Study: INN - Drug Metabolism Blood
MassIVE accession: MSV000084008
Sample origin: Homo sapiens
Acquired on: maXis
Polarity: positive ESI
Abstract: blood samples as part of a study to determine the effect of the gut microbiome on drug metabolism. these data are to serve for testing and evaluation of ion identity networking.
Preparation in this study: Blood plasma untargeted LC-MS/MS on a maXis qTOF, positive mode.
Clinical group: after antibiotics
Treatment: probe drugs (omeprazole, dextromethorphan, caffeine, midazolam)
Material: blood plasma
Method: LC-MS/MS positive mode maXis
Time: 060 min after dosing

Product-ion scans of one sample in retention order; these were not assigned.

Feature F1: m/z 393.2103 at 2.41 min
* 143.040, 103
* 167.968, 144
* 252.962, 71
* 262.924, 88
* 288.012, 88
* 289.954, 144
* 293.094, 53
* 320.926, 85
* 339.999, 82
* 345.867, 97
* 382.158, 68
* 393.209, 999

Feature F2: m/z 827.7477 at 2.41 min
* 203.059, 695
* 359.148, 456
* 503.723, 543
* 644.002, 999
* 645.005, 412
* 698.249, 434
* 698.752, 478
* 770.619, 456
* 773.876, 445
* 810.745, 423
* 813.006, 641
* 825.293, 488
* 825.579, 619
* 827.743, 738

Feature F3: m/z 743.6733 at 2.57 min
* 222.053, 141
* 240.131, 161
* 337.151, 143
* 382.174, 261
* 501.253, 143
* 560.946, 141
* 578.305, 156
* 644.021, 138
* 680.335, 181
* 680.847, 279
* 737.336, 256
* 737.659, 276
* 738.667, 187
* 743.670, 999

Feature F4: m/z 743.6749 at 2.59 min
* 204.090, 127
* 240.135, 154
* 383.159, 127
* 498.223, 147
* 504.783, 134
* 629.294, 112
* 632.319, 119
* 644.003, 139
* 654.959, 122
* 680.353, 144
* 680.849, 164
* 736.358, 199
* 737.669, 234
* 743.673, 999

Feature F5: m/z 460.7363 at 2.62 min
* 211.114, 100
* 232.853, 93
* 262.924, 86
* 263.140, 999
* 264.148, 177
* 291.162, 110
* 329.667, 243
* 330.176, 98
* 355.196, 124
* 378.197, 112
* 378.694, 117
* 414.391, 98
* 442.844, 117
* 450.037, 128

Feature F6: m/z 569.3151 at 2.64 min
* 167.084, 65
* 199.170, 77
* 309.204, 80
* 346.145, 59
* 350.098, 69
* 385.962, 77
* 403.002, 57
* 412.790, 86
* 432.658, 57
* 460.887, 69
* 470.061, 61
* 496.991, 59
* 505.982, 63
* 569.315, 999

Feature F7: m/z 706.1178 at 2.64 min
* 204.101, 150
* 228.135, 135
* 232.983, 176
* 274.099, 126
* 292.104, 156
* 431.189, 144
* 452.884, 141
* 455.760, 153
* 488.015, 135
* 568.331, 123
* 608.010, 126
* 644.008, 999
* 645.020, 185
* 702.868, 150

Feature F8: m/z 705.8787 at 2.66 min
* 201.121, 98
* 204.090, 109
* 226.967, 138
* 285.154, 101
* 310.940, 101
* 367.177, 104
* 490.928, 107
* 491.279, 126
* 526.979, 98
* 644.008, 999
* 645.015, 135
* 651.833, 123
* 685.385, 112
* 685.871, 101

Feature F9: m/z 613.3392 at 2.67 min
* 186.051, 52
* 232.983, 55
* 308.102, 50
* 347.208, 58
* 366.859, 68
* 366.937, 50
* 405.051, 62
* 410.830, 49
* 435.147, 46
* 438.194, 44
* 461.982, 55
* 518.096, 41
* 610.389, 43
* 613.343, 999

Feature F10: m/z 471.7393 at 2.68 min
* 86.098, 999
* 87.100, 204
* 130.063, 125
* 132.102, 785
* 173.134, 204
* 232.987, 162
* 245.187, 277
* 286.995, 125
* 296.155, 168
* 306.117, 139
* 349.168, 185
* 385.163, 188
* 388.173, 129
* 397.690, 228

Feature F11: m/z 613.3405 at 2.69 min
* 255.217, 125
* 300.978, 102
* 316.925, 96
* 344.039, 93
* 346.909, 93
* 399.039, 78
* 432.221, 90
* 447.701, 96
* 452.749, 73
* 539.189, 84
* 567.359, 87
* 586.364, 78
* 596.270, 105
* 613.343, 999

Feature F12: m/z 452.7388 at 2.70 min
* 80.951, 423
* 209.164, 487
* 226.196, 653
* 263.145, 999
* 310.998, 500
* 326.281, 423
* 361.185, 551
* 361.689, 435
* 408.250, 692
* 416.224, 461
* 430.056, 435
* 435.337, 948
* 436.334, 756
* 452.743, 679

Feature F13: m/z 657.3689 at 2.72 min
* 233.048, 62
* 339.026, 55
* 341.056, 72
* 349.026, 80
* 378.929, 57
* 509.826, 90
* 517.488, 75
* 524.094, 62
* 535.496, 87
* 538.840, 90
* 547.423, 102
* 550.803, 77
* 621.459, 162
* 657.368, 999

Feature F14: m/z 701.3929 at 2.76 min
* 82.945, 127
* 178.115, 88
* 230.097, 80
* 335.115, 63
* 432.796, 97
* 448.538, 97
* 458.736, 76
* 524.746, 85
* 551.868, 66
* 598.804, 68
* 624.410, 66
* 644.007, 999
* 699.341, 93
* 701.386, 317

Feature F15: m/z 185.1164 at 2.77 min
* 126.967, 55
* 140.996, 97
* 145.067, 70
* 161.974, 169
* 163.114, 62
* 163.943, 66
* 166.056, 117
* 185.117, 999

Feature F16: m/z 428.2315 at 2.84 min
* 123.118, 91
* 168.861, 154
* 221.924, 83
* 255.022, 60
* 267.092, 52
* 280.117, 65
* 288.201, 62
* 295.113, 65
* 314.928, 81
* 369.238, 86
* 371.059, 70
* 373.277, 75
* 390.170, 55
* 428.233, 999

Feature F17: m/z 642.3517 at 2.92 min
* 156.994, 864
* 181.088, 999
* 185.134, 783
* 227.152, 756
* 317.218, 783
* 334.996, 837
* 368.962, 999
* 430.293, 837
* 442.933, 945
* 500.828, 945
* 505.941, 675
* 508.079, 675
* 540.010, 756
* 574.801, 702

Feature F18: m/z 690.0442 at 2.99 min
* 105.066, 162
* 128.111, 170
* 173.130, 999
* 174.136, 271
* 199.110, 124
* 201.124, 342
* 233.173, 119
* 245.134, 160
* 261.167, 129
* 281.168, 122
* 511.321, 140
* 593.833, 122
* 656.376, 119
* 656.522, 190

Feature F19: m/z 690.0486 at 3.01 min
* 86.097, 188
* 129.105, 184
* 173.131, 999
* 201.126, 289
* 202.127, 159
* 245.132, 161
* 473.268, 206
* 505.972, 125
* 605.351, 129
* 643.851, 103
* 652.336, 101
* 656.525, 218
* 656.684, 168
* 657.018, 190

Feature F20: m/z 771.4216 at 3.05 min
* 120.081, 266
* 131.082, 999
* 159.077, 506
* 226.155, 258
* 653.399, 262
* 699.382, 377
* 712.378, 244
* 723.369, 249
* 749.428, 479
* 766.067, 284
* 768.913, 351
* 769.096, 537
* 769.894, 253
* 771.414, 448

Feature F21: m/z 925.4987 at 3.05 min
* 417.200, 206
* 617.949, 214
* 622.007, 181
* 640.248, 226
* 686.324, 185
* 777.792, 230
* 820.137, 292
* 908.102, 181
* 910.376, 292
* 916.271, 173
* 922.131, 185
* 922.914, 197
* 923.411, 202
* 925.493, 999

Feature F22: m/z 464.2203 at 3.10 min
* 127.051, 27
* 203.063, 30
* 241.923, 26
* 269.129, 31
* 288.166, 49
* 297.127, 269
* 298.128, 46
* 331.145, 32
* 336.920, 27
* 391.382, 35
* 401.874, 27
* 404.205, 46
* 442.292, 28
* 464.219, 999

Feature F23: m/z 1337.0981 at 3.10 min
* 138.059, 434
* 168.066, 525
* 204.087, 999
* 205.088, 242
* 274.096, 744
* 292.106, 375
* 366.141, 757
* 367.145, 239
* 657.235, 346
* 1182.174, 216
* 1215.700, 226
* 1305.540, 252
* 1307.095, 234
* 1312.980, 427

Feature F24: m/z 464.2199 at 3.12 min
* 178.084, 47
* 181.087, 39
* 212.098, 44
* 288.157, 58
* 289.167, 39
* 297.127, 340
* 298.125, 55
* 306.153, 51
* 318.254, 39
* 342.397, 38
* 376.360, 40
* 386.189, 39
* 404.192, 86
* 464.221, 999

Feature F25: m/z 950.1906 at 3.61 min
* 86.098, 334
* 120.081, 649
* 129.106, 226
* 138.056, 443
* 168.063, 277
* 204.089, 999
* 274.096, 452
* 300.157, 235
* 366.143, 711
* 657.245, 270
* 830.164, 202
* 914.137, 208
* 919.974, 226
* 939.644, 233

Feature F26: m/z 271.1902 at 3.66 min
* 145.101, 24
* 195.139, 33
* 205.027, 20
* 254.243, 28
* 271.191, 999

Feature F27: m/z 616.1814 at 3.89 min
* 253.201, 35
* 265.952, 26
* 427.291, 27
* 498.152, 90
* 499.148, 37
* 544.152, 46
* 555.126, 24
* 557.164, 175
* 558.165, 134
* 559.172, 35
* 613.250, 24
* 614.186, 90
* 614.357, 33
* 616.179, 999

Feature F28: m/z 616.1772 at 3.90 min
* 249.833, 7
* 470.114, 7
* 496.149, 7
* 498.151, 73
* 499.154, 17
* 499.195, 7
* 500.156, 13
* 556.168, 12
* 557.165, 185
* 558.167, 55
* 559.165, 11
* 590.375, 6
* 614.184, 78
* 616.179, 999

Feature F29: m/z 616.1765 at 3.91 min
* 496.161, 7
* 497.149, 6
* 498.148, 60
* 499.154, 26
* 500.154, 5
* 540.013, 6
* 555.167, 10
* 556.163, 7
* 557.092, 5
* 557.163, 167
* 558.163, 67
* 559.170, 19
* 614.181, 80
* 616.177, 999

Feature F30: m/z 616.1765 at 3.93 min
* 496.154, 9
* 497.142, 9
* 498.151, 62
* 499.157, 16
* 543.144, 5
* 555.168, 7
* 556.165, 6
* 557.162, 174
* 558.168, 41
* 559.170, 10
* 614.180, 78
* 616.178, 999

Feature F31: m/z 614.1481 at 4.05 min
* 170.086, 98
* 272.881, 84
* 462.199, 121
* 498.148, 608
* 546.933, 86
* 557.163, 999
* 558.166, 345
* 559.175, 151
* 560.177, 109
* 560.292, 88
* 572.146, 282
* 573.152, 517
* 611.330, 91
* 612.160, 130

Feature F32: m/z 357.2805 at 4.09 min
* 115.968, 157
* 149.132, 205
* 161.135, 143
* 162.140, 113
* 175.149, 129
* 215.183, 175
* 217.208, 122
* 243.216, 196
* 246.007, 140
* 257.230, 120
* 275.209, 223
* 321.264, 131
* 339.281, 117
* 357.284, 999

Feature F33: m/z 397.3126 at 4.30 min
* 111.124, 105
* 117.072, 116
* 133.113, 99
* 135.118, 99
* 145.100, 145
* 176.165, 133
* 220.909, 114
* 255.208, 111
* 277.207, 102
* 335.837, 128
* 348.854, 128
* 367.011, 122
* 372.886, 99
* 397.317, 999

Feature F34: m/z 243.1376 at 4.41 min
* 119.956, 84
* 125.096, 68
* 126.964, 44
* 130.969, 75
* 185.986, 40
* 193.037, 52
* 195.941, 61
* 203.062, 38
* 204.982, 63
* 228.120, 45
* 232.910, 61
* 233.898, 106
* 238.883, 141
* 243.141, 999

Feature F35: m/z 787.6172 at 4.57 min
* 131.106, 72
* 184.076, 999
* 186.081, 59
* 203.021, 54
* 242.180, 50
* 256.165, 65
* 429.303, 62
* 579.258, 70
* 584.318, 57
* 666.613, 104
* 685.336, 94
* 726.755, 55
* 746.299, 60
* 784.580, 79

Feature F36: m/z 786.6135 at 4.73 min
* 130.052, 64
* 184.076, 999
* 185.075, 97
* 185.160, 37
* 229.122, 38
* 353.261, 41
* 439.251, 43
* 611.503, 46
* 689.404, 52
* 728.746, 45
* 746.582, 41
* 760.982, 45
* 768.035, 56
* 784.363, 112

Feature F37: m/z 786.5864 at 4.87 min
* 113.896, 31
* 184.075, 999
* 184.897, 35
* 185.079, 60
* 186.079, 51
* 197.082, 30
* 333.905, 27
* 386.267, 25
* 453.258, 43
* 623.468, 26
* 637.902, 34
* 699.151, 33
* 741.521, 29
* 763.382, 27

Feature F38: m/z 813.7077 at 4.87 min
* 124.994, 33
* 163.909, 31
* 167.000, 39
* 184.076, 999
* 333.252, 57
* 479.219, 43
* 499.044, 46
* 631.262, 41
* 696.686, 40
* 712.032, 32
* 763.418, 70
* 768.049, 64
* 810.616, 47
* 811.621, 57

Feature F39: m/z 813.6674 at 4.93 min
* 184.075, 999
* 185.080, 69
* 185.899, 39
* 264.272, 30
* 299.166, 40
* 321.239, 30
* 413.274, 32
* 512.332, 28
* 588.799, 32
* 597.063, 35
* 622.244, 37
* 809.591, 38
* 810.590, 55
* 813.678, 130

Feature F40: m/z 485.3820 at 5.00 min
* 95.087, 563
* 172.997, 413
* 263.246, 551
* 291.237, 850
* 294.240, 505
* 307.269, 677
* 331.262, 540
* 345.279, 413
* 411.345, 574
* 423.359, 827
* 429.336, 528
* 430.346, 482
* 449.362, 816
* 467.382, 999

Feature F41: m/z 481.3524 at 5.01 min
* 277.217, 141
* 292.245, 106
* 321.285, 122
* 327.120, 127
* 337.200, 113
* 340.259, 161
* 379.044, 106
* 399.345, 138
* 415.318, 113
* 465.366, 173
* 467.375, 120
* 479.333, 115
* 479.371, 201
* 481.355, 999

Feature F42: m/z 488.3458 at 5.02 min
* 80.951, 666
* 219.177, 777
* 278.219, 729
* 279.192, 698
* 299.265, 666
* 319.264, 682
* 347.816, 666
* 359.276, 761
* 375.250, 856
* 443.346, 682
* 449.233, 698
* 449.375, 650
* 467.386, 999
* 486.323, 952

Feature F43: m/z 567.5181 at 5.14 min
* 171.038, 94
* 239.073, 94
* 271.172, 110
* 277.090, 98
* 282.280, 150
* 284.299, 103
* 310.309, 153
* 311.294, 132
* 525.282, 135
* 545.337, 94
* 546.772, 103
* 549.501, 137
* 565.570, 110
* 567.518, 999

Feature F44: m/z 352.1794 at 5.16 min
* 157.025, 232
* 172.994, 210
* 185.012, 471
* 187.011, 210
* 189.010, 557
* 193.053, 197
* 199.018, 213
* 203.028, 185
* 311.151, 751
* 312.154, 207
* 313.300, 251
* 329.163, 999
* 331.162, 347
* 352.183, 213

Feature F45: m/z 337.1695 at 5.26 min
* 170.995, 148
* 171.033, 90
* 174.989, 67
* 185.013, 118
* 189.008, 237
* 195.069, 78
* 199.030, 96
* 203.021, 104
* 209.086, 74
* 225.043, 184
* 227.036, 65
* 239.062, 80
* 335.152, 137
* 337.170, 999

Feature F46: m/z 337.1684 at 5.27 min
* 163.008, 134
* 170.998, 218
* 182.997, 133
* 185.011, 200
* 189.009, 198
* 199.007, 145
* 199.025, 220
* 225.042, 309
* 239.060, 280
* 241.060, 115
* 253.075, 173
* 293.100, 163
* 335.154, 202
* 337.169, 999

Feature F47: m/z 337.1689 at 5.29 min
* 157.019, 159
* 170.996, 238
* 182.993, 97
* 189.013, 126
* 200.998, 115
* 203.031, 115
* 219.076, 105
* 225.043, 206
* 239.059, 212
* 243.065, 108
* 253.080, 102
* 267.094, 160
* 335.157, 113
* 337.169, 999

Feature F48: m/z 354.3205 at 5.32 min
* 77.007, 639
* 95.017, 124
* 117.072, 101
* 131.088, 144
* 147.081, 158
* 149.103, 132
* 196.175, 101
* 313.292, 127
* 314.301, 147
* 331.301, 999
* 332.304, 230
* 335.309, 115
* 337.325, 107
* 354.322, 202

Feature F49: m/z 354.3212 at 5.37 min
* 75.027, 105
* 99.061, 167
* 117.074, 241
* 129.072, 178
* 131.091, 127
* 135.088, 105
* 139.077, 113
* 145.106, 139
* 184.082, 144
* 295.292, 218
* 313.296, 286
* 331.305, 999
* 332.313, 390
* 354.320, 518

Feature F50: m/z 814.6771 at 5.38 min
* 184.075, 999
* 185.077, 75
* 812.611, 145

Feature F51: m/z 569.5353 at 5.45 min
* 311.322, 65
* 312.331, 53
* 327.338, 45
* 525.301, 59
* 549.447, 170
* 550.465, 59
* 551.508, 49
* 552.534, 73
* 566.384, 56
* 566.566, 66
* 567.242, 62
* 567.400, 139
* 567.445, 55
* 569.534, 999

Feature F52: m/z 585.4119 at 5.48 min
* 299.153, 25
* 339.252, 26
* 361.234, 999
* 362.238, 132
* 363.240, 40
* 565.383, 26
* 583.263, 36
* 583.392, 63
* 585.411, 627

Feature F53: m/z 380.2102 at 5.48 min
* 170.996, 176
* 185.010, 192
* 189.008, 276
* 195.067, 170
* 199.005, 135
* 199.028, 338
* 201.022, 167
* 241.072, 124
* 337.169, 151
* 339.185, 752
* 341.184, 228
* 357.196, 999
* 358.199, 183
* 359.190, 154

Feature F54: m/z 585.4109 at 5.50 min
* 123.044, 23
* 339.254, 59
* 361.234, 999
* 362.240, 190
* 363.242, 25
* 379.237, 22
* 505.285, 21
* 583.266, 32
* 583.395, 71
* 585.410, 741

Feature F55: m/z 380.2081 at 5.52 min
* 171.003, 263
* 185.014, 340
* 187.008, 205
* 189.008, 255
* 199.034, 410
* 211.026, 260
* 213.048, 246
* 337.171, 200
* 339.184, 999
* 340.187, 257
* 341.134, 183
* 357.191, 665
* 358.201, 211
* 359.190, 266

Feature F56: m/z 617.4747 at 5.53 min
* 299.261, 48
* 301.128, 38
* 337.242, 47
* 339.190, 102
* 339.251, 83
* 355.201, 38
* 540.014, 130
* 599.466, 47
* 614.293, 41
* 614.450, 214
* 615.223, 40
* 615.396, 71
* 615.462, 999
* 617.477, 804

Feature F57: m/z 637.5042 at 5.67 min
* 192.003, 115
* 317.288, 112
* 345.980, 109
* 591.170, 109
* 601.328, 156
* 608.403, 126
* 633.469, 150
* 634.396, 136
* 634.475, 374
* 635.328, 112
* 635.358, 145
* 635.406, 257
* 635.490, 459
* 637.504, 999

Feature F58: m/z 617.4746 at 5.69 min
* 117.100, 22
* 147.120, 21
* 236.246, 22
* 245.230, 24
* 299.260, 45
* 317.218, 22
* 335.213, 54
* 337.237, 60
* 339.254, 52
* 590.357, 30
* 601.653, 26
* 614.447, 25
* 615.465, 465
* 617.477, 999

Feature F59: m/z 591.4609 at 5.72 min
* 277.219, 113
* 311.224, 139
* 339.249, 397
* 340.262, 88
* 391.358, 205
* 403.357, 173
* 435.348, 122
* 557.454, 90
* 559.477, 187
* 575.471, 239
* 577.484, 103
* 588.556, 234
* 589.441, 258
* 591.462, 999

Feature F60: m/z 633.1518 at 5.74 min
* 224.064, 45
* 225.050, 40
* 233.190, 38
* 279.093, 35
* 353.169, 35
* 357.075, 66
* 371.116, 70
* 373.100, 115
* 375.098, 48
* 489.354, 39
* 595.419, 50
* 631.410, 39
* 631.465, 119
* 633.151, 999

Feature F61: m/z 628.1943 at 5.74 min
* 207.040, 150
* 223.064, 184
* 281.052, 235
* 301.065, 150
* 325.137, 198
* 355.071, 695
* 356.066, 224
* 359.033, 203
* 371.107, 999
* 372.109, 214
* 373.101, 326
* 374.108, 144
* 391.201, 454
* 393.198, 182

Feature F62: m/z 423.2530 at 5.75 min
* 158.998, 272
* 173.014, 175
* 187.030, 175
* 189.007, 150
* 341.188, 341
* 359.209, 999
* 361.209, 307
* 377.231, 279
* 378.224, 272
* 379.223, 219
* 395.231, 473
* 397.225, 188
* 418.243, 210
* 421.222, 219

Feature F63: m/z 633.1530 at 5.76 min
* 299.140, 137
* 323.106, 173
* 329.250, 156
* 331.106, 480
* 332.114, 394
* 343.105, 181
* 356.065, 371
* 359.222, 268
* 361.032, 120
* 373.100, 159
* 630.235, 201
* 630.466, 282
* 631.484, 254
* 633.150, 999

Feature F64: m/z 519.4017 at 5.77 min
* 237.148, 183
* 239.164, 804
* 240.167, 195
* 273.179, 55
* 293.212, 70
* 303.230, 91
* 321.242, 62
* 377.265, 121
* 378.266, 53
* 485.393, 63
* 503.405, 75
* 505.440, 52
* 517.389, 379
* 519.402, 999

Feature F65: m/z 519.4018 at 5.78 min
* 159.122, 86
* 237.149, 142
* 239.164, 999
* 240.164, 96
* 247.168, 81
* 265.182, 75
* 293.209, 102
* 303.228, 313
* 349.305, 76
* 377.271, 341
* 505.424, 95
* 517.348, 86
* 517.388, 177
* 519.407, 981

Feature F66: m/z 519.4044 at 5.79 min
* 111.118, 30
* 239.165, 937
* 240.163, 80
* 303.232, 254
* 373.308, 32
* 377.222, 37
* 377.272, 55
* 391.352, 35
* 469.410, 29
* 487.424, 34
* 503.418, 30
* 517.326, 33
* 517.384, 144
* 519.404, 999

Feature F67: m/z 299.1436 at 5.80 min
* 81.067, 75
* 123.120, 82
* 143.015, 79
* 155.083, 61
* 184.889, 82
* 187.024, 57
* 211.090, 54
* 254.141, 66
* 262.228, 91
* 263.228, 97
* 271.151, 217
* 272.146, 75
* 297.131, 75
* 299.142, 999

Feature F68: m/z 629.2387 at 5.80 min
* 134.963, 143
* 203.099, 122
* 252.974, 119
* 331.104, 999
* 331.300, 157
* 332.107, 332
* 343.104, 221
* 344.113, 140
* 363.148, 119
* 372.100, 131
* 613.473, 131
* 626.022, 137
* 627.459, 178
* 629.235, 361

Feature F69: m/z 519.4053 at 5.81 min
* 121.104, 42
* 188.907, 49
* 237.149, 93
* 239.165, 999
* 240.169, 109
* 241.172, 43
* 279.231, 75
* 303.233, 315
* 304.235, 139
* 321.238, 41
* 487.414, 57
* 517.382, 70
* 517.450, 44
* 519.402, 836

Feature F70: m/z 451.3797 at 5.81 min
* 161.095, 74
* 191.076, 96
* 193.159, 101
* 215.183, 81
* 264.249, 64
* 345.818, 66
* 361.320, 74
* 391.390, 71
* 392.363, 113
* 397.345, 91
* 406.382, 93
* 433.390, 86
* 434.397, 74
* 451.378, 999

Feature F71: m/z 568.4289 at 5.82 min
* 121.105, 177
* 143.071, 157
* 147.078, 155
* 157.103, 155
* 279.229, 153
* 309.328, 192
* 310.306, 272
* 476.366, 402
* 551.471, 188
* 565.571, 347
* 566.404, 340
* 566.564, 195
* 566.627, 236
* 568.429, 999

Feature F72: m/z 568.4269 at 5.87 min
* 119.089, 167
* 171.118, 182
* 173.138, 86
* 183.118, 170
* 185.139, 145
* 197.135, 98
* 282.283, 117
* 310.314, 112
* 338.263, 320
* 430.323, 150
* 476.368, 301
* 477.368, 277
* 565.564, 303
* 568.428, 999

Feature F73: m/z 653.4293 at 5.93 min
* 176.986, 79
* 201.041, 143
* 287.080, 88
* 298.310, 67
* 371.171, 84
* 373.190, 327
* 375.185, 114
* 390.198, 67
* 391.199, 999
* 392.203, 184
* 393.195, 257
* 394.196, 105
* 651.400, 126
* 653.425, 376

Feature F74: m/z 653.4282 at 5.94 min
* 214.089, 122
* 297.089, 117
* 373.187, 328
* 374.193, 201
* 375.187, 239
* 389.177, 119
* 391.205, 999
* 392.206, 412
* 393.196, 433
* 394.199, 243
* 650.427, 143
* 650.454, 124
* 651.423, 290
* 653.423, 585

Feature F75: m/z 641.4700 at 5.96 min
* 259.127, 63
* 268.119, 87
* 361.236, 799
* 362.229, 70
* 374.717, 72
* 392.319, 87
* 475.356, 93
* 477.088, 78
* 559.484, 63
* 626.420, 74
* 639.402, 76
* 639.441, 203
* 639.605, 131
* 641.469, 999

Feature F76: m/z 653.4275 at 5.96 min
* 230.049, 81
* 355.185, 66
* 371.171, 129
* 373.188, 140
* 375.179, 79
* 388.239, 70
* 391.199, 999
* 392.151, 75
* 392.205, 221
* 393.193, 413
* 394.195, 100
* 650.436, 111
* 651.418, 181
* 653.429, 355

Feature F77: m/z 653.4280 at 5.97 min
* 299.261, 111
* 342.781, 103
* 346.183, 96
* 371.170, 182
* 373.187, 482
* 374.194, 101
* 375.186, 214
* 389.185, 159
* 391.201, 999
* 392.201, 394
* 393.191, 217
* 650.440, 161
* 650.508, 109
* 653.433, 688

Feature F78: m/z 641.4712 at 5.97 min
* 170.999, 65
* 200.942, 74
* 325.141, 70
* 339.202, 70
* 361.236, 510
* 362.231, 252
* 420.732, 69
* 480.276, 60
* 623.468, 72
* 633.463, 67
* 638.487, 63
* 639.401, 87
* 639.499, 105
* 641.469, 999

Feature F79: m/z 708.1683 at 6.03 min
* 179.182, 55
* 184.076, 188
* 184.892, 57
* 261.109, 59
* 301.059, 69
* 432.092, 79
* 448.118, 77
* 495.265, 105
* 557.673, 83
* 671.490, 112
* 691.333, 67
* 694.242, 62
* 695.397, 77
* 708.173, 999

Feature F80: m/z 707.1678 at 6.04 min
* 184.074, 82
* 224.067, 38
* 269.005, 31
* 357.069, 44
* 359.035, 32
* 373.104, 63
* 374.100, 47
* 389.251, 32
* 446.131, 34
* 607.390, 45
* 704.519, 56
* 705.500, 34
* 705.558, 43
* 707.169, 999

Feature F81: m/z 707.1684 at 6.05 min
* 184.078, 79
* 297.086, 50
* 301.061, 84
* 355.074, 97
* 356.061, 73
* 357.066, 56
* 371.103, 47
* 372.107, 43
* 373.101, 62
* 431.079, 65
* 447.121, 105
* 663.467, 87
* 705.498, 74
* 707.170, 999

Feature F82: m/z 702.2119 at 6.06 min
* 184.075, 506
* 223.067, 891
* 225.057, 257
* 297.085, 410
* 341.024, 240
* 355.073, 999
* 356.069, 419
* 359.038, 249
* 371.104, 763
* 373.102, 265
* 429.085, 518
* 445.112, 452
* 447.124, 311
* 664.457, 270

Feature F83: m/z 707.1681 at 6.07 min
* 80.948, 70
* 184.078, 73
* 185.079, 71
* 223.053, 73
* 341.204, 75
* 357.072, 119
* 369.359, 81
* 371.102, 128
* 373.101, 116
* 663.460, 100
* 704.449, 79
* 704.515, 78
* 704.579, 75
* 707.165, 999

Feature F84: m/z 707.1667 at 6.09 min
* 115.966, 115
* 184.076, 192
* 281.047, 106
* 299.926, 135
* 376.909, 89
* 418.312, 103
* 495.763, 106
* 553.331, 94
* 577.504, 120
* 607.389, 146
* 663.485, 125
* 664.467, 115
* 704.566, 142
* 707.167, 999

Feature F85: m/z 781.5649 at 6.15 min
* 184.075, 999
* 185.078, 68
* 186.075, 29
* 219.179, 26
* 250.976, 23
* 380.955, 20
* 617.477, 21
* 779.607, 21
* 779.950, 25
* 781.553, 175

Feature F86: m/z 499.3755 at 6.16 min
* 85.064, 145
* 163.113, 121
* 190.905, 118
* 191.907, 93
* 206.823, 121
* 251.166, 124
* 284.811, 200
* 291.198, 104
* 293.188, 124
* 317.948, 97
* 360.254, 100
* 381.241, 97
* 454.741, 93
* 499.375, 999

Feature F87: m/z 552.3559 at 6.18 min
* 131.084, 54
* 178.981, 47
* 241.065, 44
* 258.935, 47
* 293.246, 50
* 385.728, 46
* 435.273, 46
* 441.114, 47
* 469.450, 44
* 499.450, 94
* 517.469, 46
* 530.343, 50
* 550.454, 71
* 550.626, 999

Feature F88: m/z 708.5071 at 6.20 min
* 495.261, 332
* 496.263, 110
* 525.099, 121
* 542.554, 127
* 551.325, 281
* 552.345, 149
* 607.397, 473
* 608.395, 197
* 663.456, 999
* 664.438, 222
* 664.474, 231
* 665.458, 183
* 705.445, 124
* 708.501, 501

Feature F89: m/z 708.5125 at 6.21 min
* 125.060, 126
* 190.905, 122
* 205.190, 122
* 368.767, 110
* 495.274, 411
* 551.332, 346
* 552.333, 258
* 564.525, 163
* 607.390, 487
* 608.394, 512
* 663.456, 999
* 664.459, 471
* 666.491, 116
* 708.505, 603

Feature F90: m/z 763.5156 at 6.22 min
* 101.072, 999
* 135.119, 84
* 184.077, 419
* 226.955, 68
* 340.246, 68
* 342.778, 88
* 593.402, 84
* 598.163, 90
* 598.324, 73
* 600.459, 79
* 621.498, 79
* 685.041, 75
* 760.577, 110
* 761.593, 126

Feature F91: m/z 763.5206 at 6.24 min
* 100.093, 123
* 101.073, 999
* 184.075, 369
* 247.169, 88
* 301.158, 134
* 317.213, 88
* 435.803, 93
* 562.355, 88
* 599.464, 112
* 714.899, 93
* 760.585, 374
* 761.534, 150
* 761.581, 115
* 761.646, 120
